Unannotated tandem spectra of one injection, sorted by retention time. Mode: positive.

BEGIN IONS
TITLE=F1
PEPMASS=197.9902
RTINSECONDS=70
100.9315 17
101.9518 9
115.0560 16
116.9788 17
119.0435 12
120.9501 15
122.9515 11
128.9544 18
134.9227 16
134.9424 11
136.0787 15
136.9810 16
138.9117 5
138.9497 41
138.9685 22
139.9529 13
140.9584 35
156.9614 100
157.9615 28
158.9709 33
160.9127 13
174.0322 13
174.9729 54
174.9971 16
175.0392 14
176.9851 31
180.9467 12
192.9783 12
194.9851 7
END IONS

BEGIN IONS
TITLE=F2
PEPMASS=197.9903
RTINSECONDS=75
94.9426 9
109.0605 14
116.9291 13
116.9507 11
120.9392 10
122.9469 11
133.9050 16
134.9413 15
138.0614 12
138.9539 100
139.0054 10
139.9455 20
140.9569 43
142.0202 9
150.9555 19
152.9526 15
154.9849 12
156.9642 39
157.9573 20
158.9704 25
160.9099 11
168.9319 16
174.9695 33
175.9710 12
176.9784 28
186.9302 7
188.0611 14
192.9393 13
END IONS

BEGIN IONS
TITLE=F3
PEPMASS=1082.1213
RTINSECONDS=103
101.0353 19
115.0622 14
129.0627 15
144.0818 82
145.0315 10
145.0849 30
155.0642 20
161.1092 100
161.1372 6
162.1126 17
295.1508 12
364.2906 9
843.2093 13
890.7875 10
891.5718 6
1002.8777 5
END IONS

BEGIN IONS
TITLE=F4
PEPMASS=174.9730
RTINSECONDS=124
101.9497 13
106.0616 13
115.9671 14
116.9302 8
120.9444 5
122.9470 14
124.9228 11
134.9503 11
134.9758 13
138.9503 56
139.9538 11
140.9549 19
143.1348 8
148.9670 10
151.0217 11
156.9619 100
158.9707 21
172.9678 14
174.9722 56
END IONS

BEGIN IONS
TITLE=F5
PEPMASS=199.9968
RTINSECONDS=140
91.0505 13
97.9583 17
100.9513 14
101.9495 33
110.9432 20
115.9562 19
116.9283 18
118.9325 14
122.9479 34
124.9738 22
127.0313 18
128.9496 19
132.0849 18
134.9478 14
136.9388 23
137.9607 15
138.9502 38
139.9454 15
140.9561 32
143.9716 13
150.9541 14
151.0044 16
156.9639 100
157.9657 19
158.9690 28
158.9919 13
159.0295 14
159.9670 13
160.9628 13
168.9784 18
174.9721 35
175.9695 11
176.9789 41
178.9787 17
182.9220 14
192.9890 15
END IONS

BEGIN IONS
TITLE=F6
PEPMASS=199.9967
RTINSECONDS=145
71.9504 17
96.9369 16
101.9477 12
101.9658 19
102.8762 5
111.0461 24
115.9586 13
116.9306 22
116.9680 12
120.9335 8
120.9541 22
122.9487 45
122.9686 15
132.0622 24
136.9320 12
136.9716 12
138.9495 18
140.0446 21
140.9590 100
150.9484 13
153.9561 15
156.0399 11
156.9641 38
157.9597 15
158.9700 50
159.9684 15
160.9707 14
161.9544 18
168.9657 9
173.9219 9
174.9726 32
176.9732 17
177.9767 14
179.0030 17
END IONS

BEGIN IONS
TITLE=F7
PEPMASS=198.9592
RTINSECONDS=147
96.9380 15
99.9680 18
114.9684 15
118.9335 15
122.9563 20
131.9776 10
134.9400 16
135.9488 17
138.9505 100
139.9527 41
140.9581 31
141.9516 19
150.9533 20
152.9577 16
156.9626 54
157.9624 17
158.9676 31
158.9946 10
159.9698 14
168.9228 17
168.9657 11
174.9708 48
176.9813 46
177.9315 18
177.9819 13
186.9303 14
192.9826 15
END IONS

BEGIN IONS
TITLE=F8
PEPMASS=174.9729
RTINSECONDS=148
111.9645 18
116.9319 32
120.9335 24
120.9519 22
122.9489 21
129.9574 19
134.9411 17
136.9343 14
138.9497 60
139.9497 14
140.9581 25
156.9624 30
158.9709 17
159.9723 14
168.9657 18
172.9704 15
174.9730 100
END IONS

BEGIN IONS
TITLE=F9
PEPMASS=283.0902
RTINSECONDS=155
115.9627 12
119.0334 8
136.0613 100
137.0611 7
139.0781 13
153.9510 3
156.9484 8
160.0251 7
165.9217 9
167.0027 8
169.0484 8
194.9071 11
199.8447 9
213.9204 12
215.8817 9
219.1094 5
224.9124 9
226.9255 8
240.0676 8
240.9194 6
244.9176 10
244.9892 9
251.9280 8
252.9051 4
253.9474 11
254.9251 7
255.9461 5
257.9559 4
258.9221 11
262.9211 10
263.8998 3
269.9180 12
END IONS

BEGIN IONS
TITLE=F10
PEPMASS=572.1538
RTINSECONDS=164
95.0203 13
110.0355 9
112.0488 17
135.0267 18
136.0810 15
151.1343 22
152.0553 100
153.0438 13
154.0845 17
161.0667 19
203.1018 15
207.0749 13
312.1458 6
328.0137 19
338.8609 12
343.8025 12
351.9051 12
369.0967 13
374.1069 12
379.8876 17
379.9924 7
399.9315 18
406.2726 5
407.3082 23
424.3233 18
438.6552 5
438.7970 5
438.9846 6
440.0026 12
441.2559 11
443.3192 13
465.2260 16
490.2707 19
505.9582 14
553.0278 11
569.2588 10
END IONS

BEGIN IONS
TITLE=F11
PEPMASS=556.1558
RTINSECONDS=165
104.0503 5
136.0615 100
137.0652 24
137.0997 5
175.0681 7
207.0761 9
208.0812 9
220.9013 7
225.0863 9
227.1536 10
229.1496 7
240.1326 7
276.9506 9
280.0193 6
281.1327 8
311.1093 5
313.1169 8
327.1000 5
333.0791 10
336.9549 11
342.1770 8
343.9611 7
352.9101 5
353.6919 4
362.9931 5
369.1616 10
388.8418 6
394.1419 11
397.3567 8
415.8716 8
419.8503 4
425.0820 9
444.7156 7
460.6956 5
492.2336 8
551.8069 6
END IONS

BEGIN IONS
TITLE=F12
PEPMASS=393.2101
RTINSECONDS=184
97.0643 7
128.0339 8
129.1080 10
141.0142 6
144.0173 11
149.0205 9
149.0400 6
149.0716 10
156.0771 8
162.9792 8
167.0363 7
168.9761 8
178.0324 9
185.1037 6
186.0634 7
198.9231 7
223.0897 7
225.1425 7
232.9157 7
236.9728 6
242.0887 8
253.9001 7
270.9524 8
281.1194 7
284.8522 8
288.8734 8
304.9377 8
307.8883 8
310.6988 9
320.8695 7
343.0501 9
348.8430 7
355.8924 7
382.0668 7
390.7947 9
393.2084 100
END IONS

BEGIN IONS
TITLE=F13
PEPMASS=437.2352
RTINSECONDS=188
110.0166 20
120.0421 12
123.0789 15
129.0650 16
129.0999 15
130.0504 9
130.1003 22
133.8981 21
137.0601 22
154.0696 13
158.0624 16
158.0900 15
166.9076 14
183.1430 11
226.0869 11
227.1055 13
231.1270 14
234.1107 19
254.9538 15
262.8760 24
295.1681 12
312.9442 15
323.8636 10
323.9281 18
348.8502 12
350.3945 20
358.1860 14
370.9569 17
377.1731 15
381.1879 18
382.2299 12
384.8842 15
386.1776 18
421.7116 18
435.1524 10
437.2374 100
END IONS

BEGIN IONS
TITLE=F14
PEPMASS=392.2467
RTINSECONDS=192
116.0727 14
118.0683 14
144.1032 12
172.0986 24
181.1233 12
199.0690 13
204.0786 12
215.9512 12
239.0636 12
256.1501 15
276.6935 13
279.2105 15
287.2183 14
289.1913 12
296.1689 14
296.9351 12
297.9236 13
298.7039 12
305.6921 15
312.9865 15
314.7034 14
320.7216 13
326.7000 15
327.1959 12
328.2046 13
334.7051 43
335.2036 14
335.2291 14
335.7224 12
337.3604 15
340.7207 14
344.2158 29
359.0717 12
362.7282 15
363.2206 12
392.2442 100
END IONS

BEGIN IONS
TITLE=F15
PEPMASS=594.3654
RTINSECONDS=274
95.0862 9
101.0033 11
104.1071 27
105.1106 32
123.0833 11
132.1021 21
139.0734 11
153.0486 9
178.1066 10
184.0756 11
185.0818 9
251.1326 11
269.1011 9
271.9160 10
297.1201 9
303.1259 10
311.1195 12
325.1613 9
327.1992 9
353.2014 11
400.2217 9
425.2006 9
426.8231 10
447.2958 11
455.7874 9
466.9527 11
480.2922 9
522.0877 11
536.9849 14
553.8934 9
558.3471 36
559.3492 23
560.3287 10
575.3379 11
576.3493 100
577.3619 45
END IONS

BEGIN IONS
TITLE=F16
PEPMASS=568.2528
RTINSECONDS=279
97.0624 10
137.0607 35
149.0983 11
163.1063 9
173.0726 12
178.1121 12
180.1738 10
191.0149 11
201.1016 13
203.1855 9
204.1823 11
212.0936 9
250.1908 10
259.0921 11
259.1786 9
277.1817 100
278.1838 14
278.8151 10
278.9348 13
281.1394 13
289.1475 11
298.1299 9
330.9904 11
332.1863 9
341.1618 10
351.2177 47
365.2186 10
379.1937 10
383.2442 19
389.1267 9
389.7922 11
390.2639 12
435.2275 10
450.1842 13
463.1252 9
471.0261 12
END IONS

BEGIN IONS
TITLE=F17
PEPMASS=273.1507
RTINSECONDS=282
95.0876 27
105.0718 29
107.0855 29
113.9864 26
147.1159 19
159.1152 19
170.0152 32
190.0809 19
206.0909 27
206.1130 20
213.1308 31
226.1180 40
231.1396 34
244.1314 100
245.1329 19
253.1369 77
END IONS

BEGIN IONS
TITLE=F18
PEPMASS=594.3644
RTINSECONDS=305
104.1061 23
132.1045 20
164.1144 10
178.1015 9
181.1154 9
219.1391 11
235.1352 10
279.1143 12
291.1205 10
295.0916 13
305.2118 11
306.2200 10
347.1392 10
349.2038 9
350.9651 9
376.8953 11
379.2419 10
379.2791 11
386.2054 9
388.1987 12
391.0743 10
395.0396 10
397.2101 9
408.8884 10
432.8643 13
446.2575 9
448.8721 11
457.1104 11
457.2613 10
468.1971 9
499.1281 9
526.7828 9
535.2439 10
537.2902 9
592.3421 10
594.3631 100
END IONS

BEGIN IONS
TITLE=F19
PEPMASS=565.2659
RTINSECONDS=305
107.9681 14
113.0602 13
124.0480 10
139.0337 8
139.0736 10
170.0203 9
185.0414 13
192.0643 9
201.0339 9
217.0876 10
221.1530 8
277.1039 10
307.9373 10
308.1749 10
309.1689 10
315.1947 13
321.1264 14
349.1703 10
352.8803 12
355.1382 10
362.1597 8
365.1959 8
383.2115 9
385.2049 10
403.2179 9
427.1610 22
439.1581 100
440.1570 14
441.1644 15
442.1523 8
462.7742 12
481.1963 8
507.3010 10
530.2554 9
553.8240 9
563.2730 10
END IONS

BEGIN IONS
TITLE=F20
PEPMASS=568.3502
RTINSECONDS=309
97.0762 12
102.0524 10
137.0952 9
139.0761 9
167.1110 10
177.1680 13
195.1381 9
206.1167 11
224.1375 9
246.2623 12
266.2462 9
300.0748 11
312.1953 11
320.9661 10
335.1749 12
345.0845 10
346.1056 10
349.2040 12
357.1215 11
370.1110 10
381.1808 11
413.8130 11
434.3440 10
439.1581 40
440.1587 9
441.1724 100
442.1732 32
465.2910 11
469.9948 10
491.1839 10
506.3618 9
507.2264 10
522.3079 16
535.2488 11
537.2674 10
549.2748 12
END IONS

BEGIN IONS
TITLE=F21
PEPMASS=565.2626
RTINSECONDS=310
111.0880 13
115.0687 12
126.0933 11
131.0806 13
175.0733 11
184.0718 19
191.1028 14
199.1504 11
201.0365 13
219.1418 15
229.0742 12
237.1074 12
251.0854 13
273.0693 11
297.1683 11
303.0741 11
312.8386 13
317.0627 11
347.1351 11
350.8976 11
359.0302 13
380.1784 11
395.3358 12
396.7815 13
397.3010 13
433.8582 11
439.1553 86
440.1556 29
441.1709 100
442.1747 32
443.1975 14
444.2958 12
463.9218 11
473.2484 13
484.2871 11
563.2748 12
END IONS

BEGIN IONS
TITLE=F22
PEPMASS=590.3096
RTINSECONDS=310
104.1044 25
121.0976 16
123.0767 19
131.0874 16
137.0927 18
149.1322 18
173.0167 19
184.0736 100
215.1622 21
217.1255 17
226.1737 16
235.0770 21
260.0474 18
314.2164 17
325.2296 15
331.2574 20
339.2198 16
340.1368 16
348.1741 16
349.2741 15
357.3804 21
359.3017 21
367.0271 23
379.0965 15
381.1996 20
387.2860 25
405.2998 77
406.3041 25
407.3243 16
418.3101 15
419.8908 21
435.2521 19
459.8372 27
485.2659 16
536.8284 17
565.1965 15
END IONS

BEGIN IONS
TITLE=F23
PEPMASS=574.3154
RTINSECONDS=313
125.0030 8
132.1058 6
136.0556 6
136.1113 8
153.0903 8
163.1140 7
167.1058 8
171.1198 6
184.0742 100
185.0791 13
187.0747 8
193.0862 11
239.0823 6
266.1454 6
275.1685 8
317.0560 7
319.2604 7
335.9185 6
345.1731 7
347.1504 6
348.0891 10
349.2113 10
355.1571 7
364.9792 7
377.8890 9
384.1823 7
397.8253 9
423.2461 7
438.8849 7
448.2198 6
459.9914 8
469.2141 7
470.5600 7
484.8134 10
570.8795 9
572.3831 6
END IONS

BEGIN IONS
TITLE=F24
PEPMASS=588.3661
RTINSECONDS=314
104.1077 17
106.0516 14
111.0799 16
139.1114 17
146.1053 14
167.1447 12
175.1607 20
184.0733 100
185.1327 16
186.0715 14
198.1216 17
201.0314 16
225.0325 12
239.1319 12
247.0158 15
247.0877 13
263.1285 12
265.0982 18
267.1272 23
273.1424 13
279.0649 14
287.1346 12
309.1544 17
323.2059 15
331.2591 21
341.2802 19
341.9459 16
348.1750 17
354.2281 13
371.1765 12
397.9330 17
405.3113 13
406.3049 13
483.1635 13
530.2975 13
586.2750 17
END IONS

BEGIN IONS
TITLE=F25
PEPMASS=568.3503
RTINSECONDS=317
96.0082 6
99.0388 5
104.1055 9
107.9679 6
132.1048 5
163.0348 5
195.0986 6
237.1194 5
254.0930 7
267.1229 6
275.0622 6
277.1422 11
280.1320 5
293.1505 5
297.0616 5
297.0959 6
306.1512 7
331.0963 9
339.2230 6
360.1317 5
362.1436 6
369.1954 7
376.8519 7
415.1488 5
440.1437 5
441.0711 6
442.2403 100
443.2433 25
444.2567 7
459.3075 5
462.4777 7
486.1232 6
527.7823 6
550.2596 8
565.3519 6
568.3500 8
END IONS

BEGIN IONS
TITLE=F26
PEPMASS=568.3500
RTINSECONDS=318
99.0446 12
105.1145 13
132.0998 62
138.0658 15
144.0623 12
155.1086 13
157.0828 11
178.1075 15
196.9850 13
233.1217 20
234.1285 13
253.0661 13
271.0631 12
275.0884 12
283.1645 13
293.0651 17
301.0536 12
306.1541 100
307.1569 26
309.0970 16
313.0985 12
316.1874 12
337.1075 16
361.2077 78
362.2075 27
370.0446 17
389.1549 12
404.4685 12
436.0405 14
442.2437 52
444.2447 13
450.8081 18
481.2122 12
508.0811 12
534.3392 13
566.3599 23
END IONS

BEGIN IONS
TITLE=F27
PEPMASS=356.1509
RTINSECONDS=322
91.0563 12
118.0271 13
127.0348 19
131.0020 17
146.9987 12
147.0317 27
149.0304 14
156.0368 55
158.9962 34
161.0716 13
167.0258 11
171.0004 12
173.0089 19
177.0150 11
182.0317 11
191.0358 14
194.0995 42
197.0468 12
201.0099 11
209.0468 14
212.9261 13
217.0374 18
219.0210 21
219.0473 22
227.0233 15
228.0574 27
230.0632 12
237.0605 23
263.0632 13
275.1214 100
276.1253 26
293.0561 26
311.0622 41
313.1478 20
331.1520 11
356.1480 36
END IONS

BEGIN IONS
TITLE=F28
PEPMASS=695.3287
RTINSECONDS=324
101.0015 13
104.1051 16
137.1044 18
179.0669 11
189.1299 20
199.0775 12
207.1034 16
209.0684 15
219.1361 14
232.9278 12
245.1452 15
276.7655 12
321.0478 18
341.1875 12
349.2037 13
356.1532 24
389.8904 11
395.2016 12
423.1721 15
440.0652 11
459.9057 19
479.8697 13
498.1547 12
501.8215 15
503.8564 11
521.1611 17
533.2748 13
564.7994 11
570.0568 11
575.2239 12
577.5412 11
585.3345 11
646.7992 12
652.7549 11
693.3932 34
695.3229 100
END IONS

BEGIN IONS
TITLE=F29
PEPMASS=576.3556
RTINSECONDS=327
83.9534 11
92.0541 13
104.1066 82
132.1010 44
133.1031 10
152.1119 9
159.1200 10
169.0794 11
178.1092 11
179.1039 10
184.0706 22
228.0601 11
236.0940 10
238.1073 11
252.1396 12
252.9904 10
265.0486 9
277.1424 12
301.2059 9
306.1130 10
321.0438 10
323.1296 16
331.1239 9
338.1977 10
346.1864 9
347.2275 10
356.1510 11
356.2036 13
357.1610 15
389.2967 10
394.0229 13
436.1532 10
491.2533 11
516.3059 9
560.3582 32
576.3529 100
END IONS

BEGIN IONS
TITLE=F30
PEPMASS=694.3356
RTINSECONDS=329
167.1030 87
175.1444 74
207.2064 80
213.1760 67
256.0513 75
277.2155 79
280.1690 95
307.1483 66
311.1864 67
351.2559 80
352.2560 79
355.0966 70
357.1623 72
381.1919 100
385.2475 82
405.2302 72
431.1638 100
433.1869 74
444.3085 90
444.3588 72
461.1269 80
481.0866 82
513.2224 66
514.2779 75
518.6922 70
525.2304 90
530.2686 92
563.8158 75
612.8297 66
623.2888 66
628.7712 67
657.3184 66
686.2281 77
690.3372 72
691.3153 92
692.3395 67
END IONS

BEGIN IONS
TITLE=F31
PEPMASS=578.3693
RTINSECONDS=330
104.1073 93
130.0551 14
132.1024 39
133.1050 17
141.0663 18
146.0811 15
149.1178 15
153.1326 14
154.1341 14
158.9747 18
160.9809 13
161.1299 20
184.0734 46
197.0750 16
209.0787 19
211.1442 13
221.1175 17
222.1812 16
237.7517 14
249.0182 20
258.1226 15
325.1332 15
325.1583 17
336.1739 14
359.0533 15
373.1840 23
378.3535 15
416.9157 14
459.0486 17
470.1223 15
513.2501 17
535.2395 15
560.3583 16
576.3550 100
576.4900 16
578.3625 37
END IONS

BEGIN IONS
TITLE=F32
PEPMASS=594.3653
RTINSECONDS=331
104.1065 25
105.1116 5
121.1042 5
132.1018 100
133.1048 6
161.1028 5
176.0923 19
178.1068 5
184.0753 9
186.0769 6
187.0963 6
201.1212 6
223.0926 5
234.1334 17
281.1459 5
293.0555 5
293.1455 13
306.1545 51
307.1580 8
320.1693 6
336.2282 6
346.1866 20
347.1927 8
387.2227 36
388.2285 16
405.2943 8
406.2163 5
406.3056 10
416.2350 7
428.2301 12
468.2583 23
489.5789 6
501.8168 5
508.2942 8
576.3336 6
594.3632 6
END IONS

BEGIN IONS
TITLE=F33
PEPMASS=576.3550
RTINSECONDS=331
101.0594 13
104.1068 22
130.0527 10
132.1016 40
151.0731 13
172.0634 14
184.0746 39
193.0830 11
195.0989 13
197.0915 11
228.0302 16
249.1090 12
257.8697 12
259.1721 11
263.1278 10
263.1537 13
276.1397 11
293.0589 12
297.1786 11
305.2191 11
307.1065 11
335.0870 12
337.1886 10
361.1942 10
361.8678 13
370.8919 12
376.2236 12
377.2235 11
378.1517 14
424.9547 10
430.8953 13
457.1186 10
479.7911 13
541.6439 12
573.2970 12
576.3521 100
END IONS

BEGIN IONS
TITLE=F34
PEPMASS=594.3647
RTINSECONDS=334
104.1075 23
122.0763 12
132.1022 10
153.0510 12
181.0856 10
221.1171 11
250.1395 12
281.0923 10
293.1736 10
295.1610 10
303.1640 10
306.1528 32
307.1670 14
331.2581 10
337.2431 9
349.2255 10
352.1436 14
388.2176 11
392.9610 13
407.2956 10
409.2701 10
416.2266 11
423.3136 13
428.2056 15
439.1591 11
440.0771 11
468.2554 100
469.2646 37
470.2584 15
486.2616 11
492.7541 10
504.2816 20
509.2748 15
510.2596 15
560.3710 11
594.3632 13
END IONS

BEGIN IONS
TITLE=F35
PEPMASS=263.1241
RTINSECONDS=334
98.9732 36
105.0167 19
106.0758 18
108.0155 17
110.0124 22
112.9927 32
115.0216 21
116.9872 17
117.0238 22
119.0976 18
123.0170 19
130.0798 20
131.0011 58
135.1214 22
137.9935 18
138.0309 18
144.9788 20
145.1017 18
149.0135 33
156.0346 100
158.0374 20
177.0128 18
181.0856 20
188.0365 18
189.9598 24
191.0224 20
197.9668 20
203.0295 23
204.1438 17
217.0434 25
222.1847 33
223.1013 22
233.0308 28
251.0915 24
254.9599 18
261.1290 21
END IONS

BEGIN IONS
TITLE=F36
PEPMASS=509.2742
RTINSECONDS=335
104.1072 4
107.9639 3
124.0014 3
132.1025 4
144.1008 3
149.1299 3
153.0438 3
158.9946 4
173.1354 4
175.1023 3
207.0977 4
213.9322 3
215.0339 3
223.1075 5
246.8839 3
261.1527 3
262.1023 3
265.7363 3
281.1227 4
295.1204 3
295.1512 3
301.1752 3
308.1887 3
323.1765 3
339.2420 3
347.2167 3
351.1588 3
354.2123 3
379.8876 3
381.0560 3
406.0279 3
409.1337 3
410.2455 3
440.8379 3
451.3799 3
509.2722 100
END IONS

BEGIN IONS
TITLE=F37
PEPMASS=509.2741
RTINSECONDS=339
104.1054 19
113.0621 7
122.0346 7
123.0414 6
123.0809 10
132.1011 18
145.0987 7
152.9427 8
177.0882 7
178.0986 8
179.1093 7
219.1241 9
221.1201 8
251.0885 11
251.1610 8
265.1071 8
273.8953 10
279.1572 9
284.1604 10
294.9527 8
309.1989 8
311.0705 8
321.1759 7
337.2396 7
349.2443 8
354.0735 7
355.8732 9
365.2030 8
371.3403 7
391.1170 7
400.8949 7
449.2637 9
477.1832 8
507.2815 8
507.3271 8
509.2715 100
END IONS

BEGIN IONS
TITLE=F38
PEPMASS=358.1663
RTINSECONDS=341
95.0842 23
107.0847 20
119.0889 16
138.0263 30
147.0318 32
147.1202 17
156.0358 100
165.0358 14
173.0339 17
178.0003 13
182.0336 15
191.0396 44
196.1116 25
199.0352 15
200.0403 26
205.0462 16
209.0582 18
219.0172 15
222.0414 15
228.0571 92
237.0267 23
237.0622 27
239.0655 16
263.8997 14
268.1519 17
277.1395 78
279.1440 25
293.0525 35
297.0515 15
298.1379 15
311.0609 27
312.0751 19
317.1795 32
335.1762 19
340.1513 14
358.1627 33
END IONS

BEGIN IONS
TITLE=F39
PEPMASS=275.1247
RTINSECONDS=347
98.9739 8
105.0688 11
112.9912 16
117.0689 12
118.0280 8
119.0179 12
121.1004 9
129.0700 8
131.0008 100
131.0861 10
133.0675 9
133.1020 15
134.9933 8
141.0318 8
143.0014 18
147.0300 16
149.0123 38
152.9836 7
156.0376 26
158.9947 16
161.0085 7
161.0604 8
165.0460 10
167.0215 8
170.9946 7
173.0077 9
173.1344 10
177.0073 11
179.0782 9
191.0228 23
194.0935 9
203.0203 14
221.0357 11
227.0219 8
233.0332 10
235.1305 9
END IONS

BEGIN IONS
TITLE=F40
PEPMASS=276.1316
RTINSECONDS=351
91.0526 19
104.1072 21
105.0695 44
108.0135 17
109.0190 23
109.0980 20
110.0146 23
112.9917 37
113.0220 18
119.0195 24
124.0302 25
124.9962 18
131.0013 100
131.0851 38
135.0822 19
146.0472 22
147.0295 67
156.0368 80
158.9949 40
159.1164 20
161.9984 18
162.9360 31
166.0679 22
177.0035 20
191.0245 24
192.9616 17
195.0322 18
203.0209 22
208.0065 21
213.9263 17
215.0216 16
217.9445 23
227.0186 34
244.2797 18
254.9221 19
265.0813 17
END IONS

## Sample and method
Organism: Acropora yongei
Instrument: maXis
Preparation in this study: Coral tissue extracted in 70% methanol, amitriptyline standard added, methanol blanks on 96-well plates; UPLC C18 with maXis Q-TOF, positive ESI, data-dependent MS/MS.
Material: coral tissue extract
Method: C18 UPLC, positive ESI, maXis Q-TOF
Extract: 70% methanol
Study: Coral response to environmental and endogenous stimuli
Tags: coral, bleaching, growth, ontogeny
